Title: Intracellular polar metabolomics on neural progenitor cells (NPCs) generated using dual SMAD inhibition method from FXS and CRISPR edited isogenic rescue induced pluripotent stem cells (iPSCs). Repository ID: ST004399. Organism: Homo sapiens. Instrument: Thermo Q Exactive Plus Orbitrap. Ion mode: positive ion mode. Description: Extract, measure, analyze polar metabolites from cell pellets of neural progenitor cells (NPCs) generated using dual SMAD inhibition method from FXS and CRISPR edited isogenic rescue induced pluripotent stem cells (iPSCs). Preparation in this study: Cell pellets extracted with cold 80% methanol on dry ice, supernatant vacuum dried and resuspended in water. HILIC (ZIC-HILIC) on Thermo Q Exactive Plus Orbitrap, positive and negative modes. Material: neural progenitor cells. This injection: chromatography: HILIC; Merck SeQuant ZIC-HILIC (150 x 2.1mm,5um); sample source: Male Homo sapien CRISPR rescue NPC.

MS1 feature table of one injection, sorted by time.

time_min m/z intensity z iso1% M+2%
3.57 251.139 2.5e5 - - -
3.57 291.084 2.3e5 - - -
3.57 275.110 1.7e5 - - -
3.57 284.178 1.5e5 - - -
3.57 177.112 1.1e5 - - -
3.57 197.128 9.4e4 - - -
3.60 277.104 7.3e5 - - -
3.60 261.130 5.7e5 - - -
3.60 305.157 4.7e5 - - -
3.60 146.980 4.0e5 - - -
3.60 298.186 3.6e5 - - -
3.60 233.078 2.9e5 - - -
3.60 289.125 1.9e5 - - -
3.60 518.317 8.8e4 - - -
3.60 177.139 8.5e4 - - -
3.60 209.092 6.8e4 - - -
3.60 206.102 5.4e4 - - -
3.62 91.029 1.8e5 - - -
3.62 170.071 1.5e5 - - -
3.62 203.139 1.3e5 - - -
3.62 194.129 8.9e4 - - -
3.64 121.040 6.8e5 - - -
3.64 546.488 8.9e4 - - -
3.64 313.175 8.7e4 - - -
3.64 148.116 7.8e4 - - -
3.64 252.048 6.4e4 - - -
3.64 249.144 6.0e4 - - -
3.64 284.331 5.6e4 - - -
3.67 157.170 5.6e5 1 14 -
3.67 146.027 5.2e5 - - -
3.67 139.050 4.2e5 - - -
3.67 134.081 2.7e5 - - -
3.67 137.071 1.7e5 - - -
3.67 244.154 1.1e5 - - -
3.67 606.369 1.1e5 - - -
3.67 223.154 7.3e4 - - -
3.67 405.199 6.9e4 - - -
3.67 111.044 6.5e4 - - -
3.67 400.243 6.3e4 - - -
3.67 716.936 5.5e4 - - -
3.69 124.076 3.9e5 - - -
3.69 182.084 9.3e4 - - -
3.69 197.092 9.0e4 - - -
3.69 250.987 8.7e4 - - -
3.69 120.081 5.7e4 - - -
3.72 198.079 2.9e5 - - -
3.72 105.074 9.6e4 - - -
3.72 116.144 8.0e4 - - -
3.72 628.381 7.1e4 - - -
3.72 131.070 6.8e4 - - -
3.74 171.078 2.0e5 - - -
3.74 100.022 8.3e4 - - -
3.76 170.075 2.5e5 - - -
3.76 106.065 7.2e4 - - -
3.79 91.055 5.7e5 - - -
3.79 120.091 8.4e4 - - -
3.79 143.154 5.7e4 - - -
3.79 82.066 5.0e4 - - -
3.81 176.092 7.4e5 - - -
3.81 167.081 2.8e5 - - -
3.81 87.044 1.6e5 - - -
3.81 275.089 1.3e5 - - -
3.81 200.184 1.1e5 - - -
3.81 94.065 1.1e5 - - -
3.81 118.091 9.2e4 - - -
3.81 114.128 9.1e4 - - -
3.81 261.073 8.4e4 - - -
3.81 115.050 7.6e4 - - -
3.81 72.045 7.2e4 - - -
3.81 128.082 6.9e4 - - -
3.81 257.149 6.9e4 - - -
3.81 169.133 6.2e4 - - -
3.84 193.133 1.3e5 - - -
3.84 122.060 1.1e5 - - -
3.84 245.099 8.7e4 - - -
3.84 161.096 7.4e4 - - -
3.84 147.055 6.1e4 - - -
3.84 143.039 5.8e4 - - -
3.86 175.097 1.4e5 - - -
3.86 140.070 1.0e5 - - -
3.86 225.123 9.1e4 - - -
3.86 384.221 8.8e4 - - -
3.86 278.108 8.2e4 - - -
3.86 186.076 7.2e4 - - -
3.86 262.134 6.6e4 - - -
3.86 550.628 6.5e4 - - -
3.86 341.180 6.4e4 - - -
3.86 717.366 6.1e4 - - -
3.86 230.150 6.0e4 - - -
3.86 164.082 5.8e4 - - -
3.86 223.165 5.6e4 - - -
3.88 151.061 2.0e5 - - -
3.88 232.165 1.0e5 - - -
3.88 219.079 8.2e4 - - -
3.88 198.149 6.2e4 - - -
3.91 247.057 1.5e5 - - -
3.91 214.099 7.9e4 - - -
3.91 161.071 6.1e4 - - -
3.91 106.053 6.0e4 - - -
3.93 229.154 1.7e5 - - -
3.93 173.081 7.8e4 - - -
3.93 127.050 7.0e4 - - -
3.93 696.437 6.9e4 - - -
3.96 105.111 4.5e5 - - -
3.96 209.102 2.8e5 - - -
3.96 232.166 1.5e5 - - -
3.96 150.103 1.3e5 - - -
3.96 650.395 7.5e4 - - -
3.96 200.237 7.2e4 - - -
3.98 128.953 2.1e5 - - -
3.98 85.029 1.6e5 - - -
3.98 269.160 1.1e5 - - -
3.98 168.149 8.2e4 - - -
3.98 214.107 7.8e4 - - -
3.98 191.092 7.6e4 - - -
3.98 142.159 5.0e4 - - -
4.00 108.045 8.2e4 - - -
4.00 182.081 8.0e4 - - -
4.00 127.039 6.1e4 - - -
4.00 248.078 5.7e4 - - -
4.00 154.050 4.7e4 - - -
4.03 144.102 3.8e5 - - -
4.03 277.199 1.4e5 - - -
4.03 178.132 1.2e5 - - -
4.05 236.091 1.0e5 - - -
4.05 222.112 9.8e4 - - -
4.05 233.151 9.8e4 - - -
4.05 194.129 8.5e4 - - -
4.05 206.117 8.4e4 - - -
4.05 163.112 7.2e4 - - -
4.05 384.222 7.0e4 - - -
4.05 122.096 6.5e4 - - -
4.08 217.104 3.5e5 - - -
4.08 128.071 2.3e5 - - -
4.08 73.085 9.6e4 - - -
4.08 121.076 8.4e4 - - -
4.08 179.092 6.9e4 - - -
4.08 158.117 6.8e4 - - -
4.08 71.061 6.7e4 - - -
4.08 311.170 6.1e4 - - -
4.08 128.107 6.0e4 - - -
4.08 129.139 5.8e4 - - -
4.08 249.144 5.7e4 - - -
4.10 119.084 7.5e4 - - -
4.10 335.130 7.1e4 - - -
4.12 172.042 1.7e5 - - -
4.12 340.196 1.0e5 - - -
4.12 210.124 6.4e4 - - -
4.12 178.129 6.2e4 - - -
4.15 276.195 7.0e5 - - -
4.15 154.053 1.1e5 - - -
4.15 182.048 9.2e4 - - -
4.15 550.628 7.2e4 - - -
4.15 154.072 6.1e4 - - -
4.17 138.055 1.2e5 - - -
4.17 149.082 9.8e4 - - -
4.17 231.079 8.0e4 - - -
4.17 130.050 6.2e4 - - -
4.20 74.061 4.7e5 - - -
4.20 368.425 1.2e5 - - -
4.20 237.123 1.0e5 - - -
4.20 232.083 6.4e4 - - -
4.22 148.043 4.2e5 - - -
4.22 189.123 1.9e5 - - -
4.22 191.048 1.9e5 - - -
4.22 204.087 1.3e5 - - -
4.22 213.160 7.5e4 - - -
4.22 355.368 5.8e4 - - -
4.22 101.060 5.5e4 - - -
4.24 177.991 1.1e5 - - -
4.24 88.040 8.5e4 - - -
4.24 176.118 6.7e4 - - -
4.24 177.066 6.7e4 - - -
4.27 104.118 5.7e5 - - -
4.27 125.082 1.7e5 - - -
4.27 196.126 9.8e4 - - -
4.27 207.124 7.2e4 - - -
4.29 100.022 1.2e5 - - -
4.29 240.143 1.1e5 - - -
4.29 177.095 5.9e4 - - -
4.32 150.077 3.2e5 - - -
4.32 222.116 2.1e5 - - -
4.32 112.040 2.1e5 - - -
4.32 180.102 1.8e5 - - -
4.32 258.108 1.1e5 - - -
4.32 210.123 1.0e5 - - -
4.32 203.103 9.4e4 - - -
4.32 260.160 8.3e4 - - -
4.32 257.113 7.4e4 - - -
4.32 255.243 7.0e4 - - -
4.32 303.141 6.4e4 - - -
4.34 112.051 6.5e5 - - -
4.34 187.126 3.4e5 - - -
4.34 99.056 2.0e5 - - -
4.34 96.045 1.9e5 - - -
4.34 72.045 1.1e5 - - -
4.34 219.134 9.2e4 - - -
4.34 126.091 9.1e4 - - -
4.34 115.050 7.5e4 - - -
4.34 225.123 7.1e4 - - -
